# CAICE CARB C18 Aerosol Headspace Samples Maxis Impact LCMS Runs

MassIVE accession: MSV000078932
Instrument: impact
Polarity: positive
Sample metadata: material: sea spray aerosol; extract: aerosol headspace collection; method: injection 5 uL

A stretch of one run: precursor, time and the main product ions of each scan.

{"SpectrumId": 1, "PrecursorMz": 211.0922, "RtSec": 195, "msms": {"118.0475": 32.5,"156.0854": 35.5,"167.0646": 37.9,"183.0435": 35.5,"183.0767": 51.2,"184.0886": 94.5,"185.0925": 55.4,"194.0726": 82.5,"195.0748": 100.0,"209.1079": 61.5}}

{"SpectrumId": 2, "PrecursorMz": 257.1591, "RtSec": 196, "msms": {"131.0612": 89.5,"132.0683": 100.0,"133.0748": 17.6,"145.0773": 26.1,"159.0915": 10.1,"170.0833": 10.1,"171.0910": 15.2,"185.1111": 12.0,"187.1241": 34.7,"199.1237": 36.2}}

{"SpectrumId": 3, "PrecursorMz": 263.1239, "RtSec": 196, "msms": {"133.0765": 17.4,"145.0784": 35.9,"146.0799": 12.6,"163.0201": 19.8,"175.1217": 14.5,"205.0482": 19.7,"208.0834": 16.4,"247.1009": 23.9,"248.1082": 100.0,"249.1099": 14.1}}

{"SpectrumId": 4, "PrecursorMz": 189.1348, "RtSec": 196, "msms": {"107.0837": 12.5,"119.0590": 12.0,"131.0596": 37.2,"132.0669": 100.0,"142.9542": 20.6,"145.0765": 20.6,"157.0907": 12.5,"159.0927": 33.5,"173.1185": 12.7,"187.1502": 13.1}}

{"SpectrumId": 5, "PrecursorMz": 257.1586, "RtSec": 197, "msms": {"98.9746": 40.0,"131.0605": 97.5,"132.0677": 100.0,"132.9587": 42.3,"133.0755": 21.0,"142.9554": 18.7,"145.0763": 24.6,"170.0832": 32.5,"183.0861": 17.5,"199.1219": 36.0}}

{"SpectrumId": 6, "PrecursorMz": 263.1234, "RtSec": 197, "msms": {"119.0579": 17.0,"135.0910": 44.1,"145.0792": 17.6,"174.0794": 35.9,"185.0748": 22.2,"207.8539": 15.9,"208.0875": 17.0,"247.1013": 49.8,"248.1071": 100.0,"249.1087": 26.5}}

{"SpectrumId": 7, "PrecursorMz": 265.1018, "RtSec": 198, "msms": {"135.0914": 34.7,"136.0955": 18.4,"145.0118": 23.7,"206.0785": 20.5,"208.0879": 30.4,"234.0894": 25.9,"246.1014": 20.8,"247.1032": 29.6,"248.1065": 46.9,"263.1278": 100.0}}

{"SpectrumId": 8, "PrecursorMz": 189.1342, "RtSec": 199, "msms": {"119.0598": 5.3,"131.0611": 21.6,"132.0691": 100.0,"133.0713": 12.8,"145.0767": 12.1,"146.0847": 4.3,"147.0908": 2.3,"159.0926": 2.0}}

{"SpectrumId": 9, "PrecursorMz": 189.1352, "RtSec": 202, "msms": {"119.0601": 6.9,"131.0611": 18.1,"132.0693": 100.0,"133.0722": 9.7,"145.0771": 13.6,"146.0828": 3.2}}

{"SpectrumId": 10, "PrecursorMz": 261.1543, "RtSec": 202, "msms": {"131.0605": 8.7,"132.0686": 31.1,"133.0735": 4.9,"145.0770": 13.5,"146.0820": 2.8,"159.0918": 2.4,"215.1562": 37.5,"216.1582": 7.5,"243.1511": 100.0,"244.1542": 11.3}}

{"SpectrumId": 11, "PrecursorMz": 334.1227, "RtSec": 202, "msms": {"131.0594": 16.5,"131.0753": 25.4,"133.0773": 21.7,"145.0783": 47.6,"155.0595": 24.1,"243.1518": 50.2,"261.1587": 36.6,"272.1071": 27.5,"273.1159": 100.0,"274.1194": 39.8}}

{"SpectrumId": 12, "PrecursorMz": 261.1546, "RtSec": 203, "msms": {"131.0612": 10.3,"132.0690": 49.9,"133.0733": 9.5,"145.0768": 18.5,"146.0828": 4.1,"159.0928": 3.9,"215.1562": 43.5,"216.1594": 8.2,"243.1512": 100.0,"244.1535": 11.2}}

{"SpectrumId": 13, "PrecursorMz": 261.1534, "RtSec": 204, "msms": {"98.9741": 15.1,"131.0602": 31.0,"132.0684": 65.3,"133.0724": 19.1,"145.0744": 34.3,"215.1550": 70.7,"243.1518": 100.0,"244.1539": 11.1,"245.1575": 9.0,"248.1085": 11.5}}

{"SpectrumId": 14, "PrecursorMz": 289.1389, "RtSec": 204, "msms": {"131.0630": 24.5,"133.0767": 35.0,"145.0762": 100.0,"146.0812": 20.8,"157.0781": 58.7,"159.0868": 20.8,"165.0168": 16.6,"181.9957": 16.1,"185.1060": 18.7,"269.1607": 16.8}}

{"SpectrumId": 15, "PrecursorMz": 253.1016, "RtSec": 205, "msms": {"114.9482": 6.2,"132.9589": 13.1,"142.9515": 7.4,"150.9667": 5.8,"184.0870": 6.5,"210.0936": 14.0,"211.0997": 100.0,"212.1002": 10.2,"220.0841": 4.9,"235.0973": 28.2}}

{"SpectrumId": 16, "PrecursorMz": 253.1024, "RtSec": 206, "msms": {"114.9470": 6.1,"130.9650": 6.8,"131.9515": 8.1,"132.9593": 17.4,"142.9540": 13.5,"173.9630": 9.9,"184.0882": 13.3,"211.0993": 100.0,"212.1027": 9.2,"235.1005": 45.4}}

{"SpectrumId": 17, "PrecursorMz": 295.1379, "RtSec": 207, "msms": {"103.0560": 23.9,"131.0543": 15.5,"132.9617": 14.0,"147.0919": 100.0,"148.0991": 13.7,"149.8218": 14.0,"160.1014": 25.6,"189.0730": 15.5,"191.9700": 26.9,"249.1422": 15.5}}

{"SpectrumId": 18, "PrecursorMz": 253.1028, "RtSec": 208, "msms": {"131.9521": 22.6,"132.9585": 48.5,"142.9551": 19.8,"173.9618": 21.3,"184.0848": 17.9,"191.9736": 16.0,"209.9261": 17.5,"211.0979": 100.0,"212.1051": 21.7,"235.1013": 29.8}}

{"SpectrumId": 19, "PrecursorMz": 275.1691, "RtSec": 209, "msms": {"132.0685": 16.5,"132.9594": 42.6,"142.9550": 20.3,"146.0824": 48.5,"159.0908": 22.6,"173.9612": 28.9,"191.9729": 31.4,"257.1648": 100.0,"258.1664": 20.0,"273.1684": 32.9}}

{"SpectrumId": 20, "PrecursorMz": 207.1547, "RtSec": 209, "msms": {"67.0635": 6.3,"97.8738": 6.4,"97.9369": 6.3,"104.0498": 32.9,"104.9888": 6.3,"105.0547": 8.1,"131.0620": 100.0,"132.0631": 36.8,"142.9603": 6.1,"163.0735": 8.2}}

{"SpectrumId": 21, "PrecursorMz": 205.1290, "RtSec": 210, "msms": {"93.0365": 7.1,"104.0473": 12.5,"105.0500": 7.2,"131.0610": 100.0,"132.0642": 14.6,"146.0865": 14.9,"153.0667": 7.8,"157.0792": 9.8,"164.0629": 7.7,"203.1572": 13.3}}

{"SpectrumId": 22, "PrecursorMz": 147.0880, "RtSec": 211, "msms": {"92.0496": 6.8,"118.0509": 4.1,"119.0607": 17.1,"119.9738": 3.1,"120.0668": 4.8,"131.0610": 62.2,"132.0687": 100.0,"133.0715": 4.9,"145.0816": 5.0,"147.0920": 66.2}}

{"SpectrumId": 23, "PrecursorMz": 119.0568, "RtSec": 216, "msms": {"90.0172": 11.8,"92.0469": 23.0,"93.0474": 11.8,"119.0602": 100.0}}

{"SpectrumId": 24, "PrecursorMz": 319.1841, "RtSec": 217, "msms": {"119.0585": 43.3,"145.0797": 56.0,"147.1007": 43.3,"157.0789": 64.0,"169.0847": 53.3,"213.1364": 60.0,"261.1100": 58.0,"275.1317": 100.0,"301.1477": 49.3,"317.1786": 58.0}}

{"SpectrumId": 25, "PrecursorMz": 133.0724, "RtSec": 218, "msms": {"62.0487": 25.1,"90.8949": 26.7,"91.0409": 23.6,"92.0501": 100.0,"93.0557": 48.2,"104.0582": 33.0,"118.0534": 47.1,"119.0564": 21.5,"131.0625": 89.0,"131.0868": 19.9}}

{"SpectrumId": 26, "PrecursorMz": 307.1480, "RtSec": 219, "msms": {"131.0605": 72.3,"132.0651": 4.3,"145.0780": 5.4,"146.0840": 4.8,"159.0925": 100.0,"160.0948": 8.9,"171.0892": 4.0,"173.0229": 3.5,"189.1034": 58.5,"190.1080": 5.2}}

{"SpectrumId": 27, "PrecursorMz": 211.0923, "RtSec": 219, "msms": {"121.0676": 52.2,"130.0438": 47.9,"130.9631": 61.8,"132.9600": 47.0,"139.0359": 54.8,"140.0460": 47.0,"156.0954": 45.2,"157.0783": 47.0,"184.0889": 100.0,"194.0727": 100.0}}

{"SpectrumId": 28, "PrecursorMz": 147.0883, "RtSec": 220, "msms": {"92.0476": 3.8,"104.0472": 5.8,"118.0508": 3.2,"119.0601": 6.0,"131.0607": 37.6,"132.0683": 100.0,"133.0718": 10.5,"147.0922": 24.5}}

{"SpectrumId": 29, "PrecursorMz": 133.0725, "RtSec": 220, "msms": {"90.8740": 6.6,"90.9498": 5.9,"92.0131": 5.6,"92.0499": 17.4,"93.0480": 4.7,"106.9499": 8.5,"118.0496": 21.0,"119.0499": 8.8,"131.0588": 9.8,"133.0759": 100.0}}

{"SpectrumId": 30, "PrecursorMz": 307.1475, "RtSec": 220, "msms": {"119.0588": 12.6,"131.0611": 87.2,"132.0633": 7.7,"145.0716": 12.6,"159.0929": 100.0,"160.0960": 15.7,"161.1071": 8.3,"189.1016": 56.0,"261.1143": 8.4,"305.1740": 9.9}}
